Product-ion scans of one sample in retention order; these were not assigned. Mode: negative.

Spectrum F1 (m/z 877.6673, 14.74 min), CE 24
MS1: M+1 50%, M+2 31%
60-100%: m/z 61.9870, 92.0767, 116.9276, 279.2353, 281.2490, 613.1386, 699.5614, 726.5384, 741.5978
25-60%: m/z 91.8884, 92.0719, 113.8851, 331.2671, 447.1034, 541.0156

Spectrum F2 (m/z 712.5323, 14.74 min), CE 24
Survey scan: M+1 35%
60-100%: m/z 279.2330
25-60%: m/z 272.8781, 312.0754
5-25%: m/z 59.9324, 70.0161

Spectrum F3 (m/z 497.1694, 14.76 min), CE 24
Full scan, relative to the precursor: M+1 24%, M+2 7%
60-100%: m/z 497.1691
25-60%: m/z 92.0732
5-25%: m/z 65.9824, 68.0203, 103.1126

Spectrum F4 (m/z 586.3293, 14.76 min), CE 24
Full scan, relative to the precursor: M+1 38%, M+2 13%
60-100%: m/z 61.9870
5-25%: m/z 79.9401, 221.0351, 304.7355, 307.7454, 377.8284

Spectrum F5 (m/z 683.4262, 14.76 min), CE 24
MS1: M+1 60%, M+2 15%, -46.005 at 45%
60-100%: m/z 505.3232
25-60%: m/z 115.9194, 506.3209, 637.4162, 638.4106
5-25%: m/z 59.0116, 60.0025, 145.1444, 238.1182, 397.0166, 458.3861, 491.0673, 502.5795

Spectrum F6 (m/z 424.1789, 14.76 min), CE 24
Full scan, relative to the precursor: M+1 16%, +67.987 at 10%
60-100%: m/z 339.2013
25-60%: m/z 61.9870, 340.2028
5-25%: m/z 99.1211, 182.7763, 259.2119, 281.8122

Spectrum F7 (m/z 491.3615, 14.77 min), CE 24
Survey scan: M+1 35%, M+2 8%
60-100%: m/z 92.0711, 92.0763
25-60%: m/z 57.0401, 77.0331, 134.1059, 182.7961, 339.8571, 361.9915, 390.1457

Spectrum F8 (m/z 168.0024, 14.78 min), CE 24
60-100%: m/z 61.9870, 83.0238
5-25%: m/z 59.0125, 84.0270
0-5%: m/z 103.1061, 125.0968, 155.8823

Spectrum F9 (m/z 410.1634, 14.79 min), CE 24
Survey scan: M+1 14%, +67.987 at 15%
60-100%: m/z 325.1849
25-60%: m/z 326.1880
5-25%: m/z 61.9869, 208.8696, 255.1905, 311.1682, 358.1356, 410.1660

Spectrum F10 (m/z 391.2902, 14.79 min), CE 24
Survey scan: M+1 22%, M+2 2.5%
60-100%: m/z 59.0125
0-5%: m/z 60.0157, 61.9870, 92.0732, 331.2675

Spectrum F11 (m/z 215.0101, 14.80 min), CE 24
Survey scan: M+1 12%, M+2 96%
60-100%: m/z 213.1859, 215.0098
25-60%: m/z 61.9871
5-25%: m/z 59.0125, 67.0902, 107.8865, 126.9546, 132.9633, 151.8904, 154.9468, 168.9892, 213.1499

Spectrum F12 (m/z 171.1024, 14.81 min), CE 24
60-100%: m/z 171.1023
25-60%: m/z 59.0125, 92.0729
5-25%: m/z 61.9870, 89.0230, 92.0781, 113.8471, 127.1117, 154.9467, 168.8358, 168.9888

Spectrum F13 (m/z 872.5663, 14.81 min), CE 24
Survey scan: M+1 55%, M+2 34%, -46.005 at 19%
60-100%: m/z 112.9846, 127.0003
25-60%: m/z 61.9869
5-25%: m/z 83.0243, 146.9646, 185.0968, 279.2339, 281.2499, 601.2813, 693.9635, 741.6003

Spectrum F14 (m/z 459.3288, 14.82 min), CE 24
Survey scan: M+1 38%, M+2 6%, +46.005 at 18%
60-100%: m/z 459.3289
5-25%: m/z 92.0759
0-5%: m/z 51.0375, 51.9268, 110.0646, 162.0197, 259.7829, 281.7423, 379.9546, 382.2829

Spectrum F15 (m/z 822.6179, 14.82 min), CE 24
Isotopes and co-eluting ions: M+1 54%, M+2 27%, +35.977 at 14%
60-100%: m/z 61.9870
5-25%: m/z 92.0730, 281.2502
0-5%: m/z 282.2539, 509.5869

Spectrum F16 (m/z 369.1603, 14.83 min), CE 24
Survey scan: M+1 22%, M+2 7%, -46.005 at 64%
60-100%: m/z 61.9870, 92.0729, 311.1699
25-60%: m/z 70.9625, 72.0306, 130.0477, 364.2616

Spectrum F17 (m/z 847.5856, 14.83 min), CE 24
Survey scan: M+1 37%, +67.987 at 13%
60-100%: m/z 61.9870
25-60%: m/z 281.2494
5-25%: m/z 92.0741, 279.2325, 282.2524, 289.1323, 513.7216, 771.5746

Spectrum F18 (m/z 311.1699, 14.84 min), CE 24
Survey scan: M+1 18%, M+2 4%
60-100%: m/z 311.1696
0-5%: m/z 183.0126

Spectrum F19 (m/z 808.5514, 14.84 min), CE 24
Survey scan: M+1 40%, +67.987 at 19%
60-100%: m/z 61.9870, 279.2342, 281.2491
25-60%: m/z 282.2529, 726.5414
5-25%: m/z 118.1166, 132.9572, 224.0948, 255.2339, 256.2388, 269.2489, 280.2368, 331.8476, 446.3030, 464.3130, 727.5302

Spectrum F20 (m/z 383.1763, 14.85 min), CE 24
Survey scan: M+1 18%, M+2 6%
60-100%: m/z 59.0126
25-60%: m/z 323.1543
5-25%: m/z 61.9869, 78.9507, 92.0727, 92.0779, 108.0918, 127.8691, 128.0891, 149.9707, 247.8509, 297.1542, 324.1551, 325.1845

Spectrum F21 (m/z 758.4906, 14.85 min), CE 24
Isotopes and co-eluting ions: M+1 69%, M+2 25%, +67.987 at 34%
60-100%: m/z 92.0749, 281.2500
25-60%: m/z 627.5168
5-25%: m/z 61.9872, 97.8774, 105.8834, 112.9706, 160.0625, 189.8388, 453.2602, 699.4959, 725.4059

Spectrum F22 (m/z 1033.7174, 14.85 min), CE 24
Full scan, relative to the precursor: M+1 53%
60-100%: m/z 89.0232, 92.0723, 311.1690
25-60%: m/z 100.0226, 215.8894, 437.1682, 500.5406

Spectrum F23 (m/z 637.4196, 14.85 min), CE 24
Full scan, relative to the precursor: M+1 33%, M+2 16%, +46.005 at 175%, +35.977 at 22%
60-100%: m/z 92.0731, 505.3208
25-60%: m/z 492.5049
5-25%: m/z 97.0068, 138.9542, 180.0932

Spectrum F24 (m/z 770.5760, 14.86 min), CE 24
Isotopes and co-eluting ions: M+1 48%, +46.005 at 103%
60-100%: m/z 281.2492
5-25%: m/z 61.9871, 98.8718, 133.8880, 253.2172, 282.2529, 283.2637, 305.2492, 306.2543, 309.2806, 413.0711, 428.9762, 436.2860, 523.7610, 700.5342

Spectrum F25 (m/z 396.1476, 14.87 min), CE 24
60-100%: m/z 311.1693
25-60%: m/z 61.9869, 312.1735
5-25%: m/z 59.0122, 92.0720, 248.8868, 339.2013

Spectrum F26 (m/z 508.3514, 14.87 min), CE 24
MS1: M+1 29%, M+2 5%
60-100%: m/z 61.9870
25-60%: m/z 59.0125
5-25%: m/z 60.0158, 60.8903, 68.9196, 133.9768, 146.9636, 160.2009, 199.1758, 244.9521, 349.7468, 434.0254, 461.4999

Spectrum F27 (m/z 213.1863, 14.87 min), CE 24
60-100%: m/z 213.1862
25-60%: m/z 59.0124, 61.9869, 180.0333
5-25%: m/z 88.0616, 124.9579, 154.9975, 162.1274, 168.9893, 197.9913

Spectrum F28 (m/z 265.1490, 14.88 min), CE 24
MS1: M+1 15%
60-100%: m/z 265.1490
5-25%: m/z 51.0285, 61.9870, 92.0771, 96.9579, 112.9845

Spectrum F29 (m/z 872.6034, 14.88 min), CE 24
60-100%: m/z 127.0003
25-60%: m/z 61.9869, 112.9844, 281.2488
5-25%: m/z 83.0238, 92.0765, 141.0158, 144.9476, 146.9650, 156.9468, 208.8497, 219.0210

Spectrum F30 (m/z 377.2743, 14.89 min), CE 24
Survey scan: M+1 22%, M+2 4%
60-100%: m/z 61.9872, 92.0730, 110.8443, 119.8423, 129.9743, 143.9908, 168.9049

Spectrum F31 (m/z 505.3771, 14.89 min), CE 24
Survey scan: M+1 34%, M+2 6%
60-100%: m/z 59.0125
5-25%: m/z 92.0762, 445.3550, 459.3272
0-5%: m/z 187.8105, 211.8210, 325.8644

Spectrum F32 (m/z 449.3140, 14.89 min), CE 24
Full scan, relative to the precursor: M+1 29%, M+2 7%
60-100%: m/z 92.0764
25-60%: m/z 61.9869, 92.0716, 110.0900, 309.6652, 310.7294, 316.1563

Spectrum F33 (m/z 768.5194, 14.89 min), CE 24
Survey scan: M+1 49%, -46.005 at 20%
60-100%: m/z 281.2493
25-60%: m/z 305.2492
5-25%: m/z 61.9869, 92.0715, 92.0769, 250.8995, 253.2184, 282.2527, 283.2651, 303.2351, 306.2522, 346.6727, 436.2844, 522.9805, 700.5284

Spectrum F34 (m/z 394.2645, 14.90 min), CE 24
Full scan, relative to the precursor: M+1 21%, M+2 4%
60-100%: m/z 59.0125, 311.1696, 325.1844
25-60%: m/z 61.9870
5-25%: m/z 127.8282, 219.1131, 220.1517, 240.8129, 257.0821, 312.1727, 326.1885, 346.9069

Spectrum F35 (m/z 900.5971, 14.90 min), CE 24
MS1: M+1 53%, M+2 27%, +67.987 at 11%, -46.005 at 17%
60-100%: m/z 112.9844, 127.0004
25-60%: m/z 92.0725, 141.0162, 234.2688
5-25%: m/z 109.9195

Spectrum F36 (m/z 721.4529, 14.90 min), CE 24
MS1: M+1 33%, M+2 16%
60-100%: m/z 83.0239
25-60%: m/z 303.2343
5-25%: m/z 93.0578, 161.0965, 390.1386, 427.9002

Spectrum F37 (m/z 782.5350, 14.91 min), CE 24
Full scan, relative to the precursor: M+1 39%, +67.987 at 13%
60-100%: m/z 281.2496
25-60%: m/z 61.9870
5-25%: m/z 83.0237, 92.0728, 235.7804, 253.2182, 282.2533, 319.2654, 325.9886, 351.2597, 359.3069, 436.2808, 700.5241, 731.5751, 759.8281
0-5%: m/z 76.0155

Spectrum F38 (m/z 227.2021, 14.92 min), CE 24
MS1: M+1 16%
60-100%: m/z 227.2018
5-25%: m/z 59.0124, 61.9869, 85.9054, 92.0741, 225.1875
0-5%: m/z 91.9737

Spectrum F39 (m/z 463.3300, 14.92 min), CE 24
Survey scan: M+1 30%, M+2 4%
60-100%: m/z 59.0125
25-60%: m/z 61.9870
5-25%: m/z 73.0363, 93.9640, 115.9079, 174.9155, 184.0049, 200.2012, 286.8320, 311.1693

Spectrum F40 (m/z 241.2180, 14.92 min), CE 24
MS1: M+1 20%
60-100%: m/z 241.2176
25-60%: m/z 59.0125, 61.9872
5-25%: m/z 92.0757, 97.0154, 197.1539, 239.2018

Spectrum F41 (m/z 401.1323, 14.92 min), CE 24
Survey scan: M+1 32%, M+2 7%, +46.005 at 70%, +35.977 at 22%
60-100%: m/z 269.0337
25-60%: m/z 92.0733
5-25%: m/z 74.0987, 115.0699, 118.0057, 189.1037, 202.1849, 270.0343, 352.3814

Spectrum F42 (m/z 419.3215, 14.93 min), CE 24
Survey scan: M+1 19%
60-100%: m/z 54.0641, 55.0056, 59.0124, 317.0755

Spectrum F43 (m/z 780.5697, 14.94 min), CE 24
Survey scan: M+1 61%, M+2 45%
60-100%: m/z 61.9870
25-60%: m/z 255.2335, 281.2495
5-25%: m/z 92.0742, 256.2379, 282.2533, 331.2663, 705.5503, 753.9553

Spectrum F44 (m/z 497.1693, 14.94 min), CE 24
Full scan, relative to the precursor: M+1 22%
60-100%: m/z 497.1700
25-60%: m/z 171.9832
5-25%: m/z 61.9868, 69.0505, 141.9360, 334.3867, 383.1770

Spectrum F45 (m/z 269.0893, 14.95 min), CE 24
60-100%: m/z 59.0125
5-25%: m/z 68.9357, 92.0764, 96.8712, 183.8960, 191.9596, 209.0673, 237.8710, 267.2314

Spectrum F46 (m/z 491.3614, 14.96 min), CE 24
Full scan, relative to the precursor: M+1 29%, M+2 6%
60-100%: m/z 92.0755
25-60%: m/z 89.0232, 100.0891, 393.6820

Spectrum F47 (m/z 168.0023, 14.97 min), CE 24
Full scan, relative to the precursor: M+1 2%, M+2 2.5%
60-100%: m/z 61.9870, 83.0238
5-25%: m/z 59.0125, 92.0749
0-5%: m/z 56.9087, 76.9691, 109.0395, 120.8487, 124.9575

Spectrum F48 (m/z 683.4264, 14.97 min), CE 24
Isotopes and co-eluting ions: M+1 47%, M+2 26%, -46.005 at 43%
60-100%: m/z 505.3218
25-60%: m/z 61.9870, 506.3236
5-25%: m/z 109.9037, 122.9088, 128.0765, 159.9409, 380.0359, 637.4247, 638.4199

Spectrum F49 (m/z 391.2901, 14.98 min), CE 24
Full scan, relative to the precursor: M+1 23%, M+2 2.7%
60-100%: m/z 59.0125
0-5%: m/z 60.0157, 92.0727, 148.8134, 180.8575, 234.7322, 331.2664

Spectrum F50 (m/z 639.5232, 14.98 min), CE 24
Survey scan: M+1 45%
60-100%: m/z 92.0737, 505.3205, 506.3207
25-60%: m/z 61.9369, 61.9870, 85.0182, 109.0693, 167.1405, 511.9077, 539.4752

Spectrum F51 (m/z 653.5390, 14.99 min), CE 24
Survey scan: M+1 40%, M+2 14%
60-100%: m/z 59.0125
5-25%: m/z 54.9405, 92.0718, 92.0769, 94.9453, 272.0879, 429.9457, 460.5245

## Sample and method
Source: Homo sapiens
MS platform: Thermo Q Exactive Orbitrap
Preparation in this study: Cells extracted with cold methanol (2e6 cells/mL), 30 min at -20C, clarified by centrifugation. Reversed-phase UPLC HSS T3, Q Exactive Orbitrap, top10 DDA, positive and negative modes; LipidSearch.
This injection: strain: THP1; material: cultured cells; genotype: IFITM3 overexpression; chromatography: Reversed phase; ACQUITY UPLC HSS T3 (150 x 2.1mm,1.8um); group: THP1 Oe-IFITM3
Title: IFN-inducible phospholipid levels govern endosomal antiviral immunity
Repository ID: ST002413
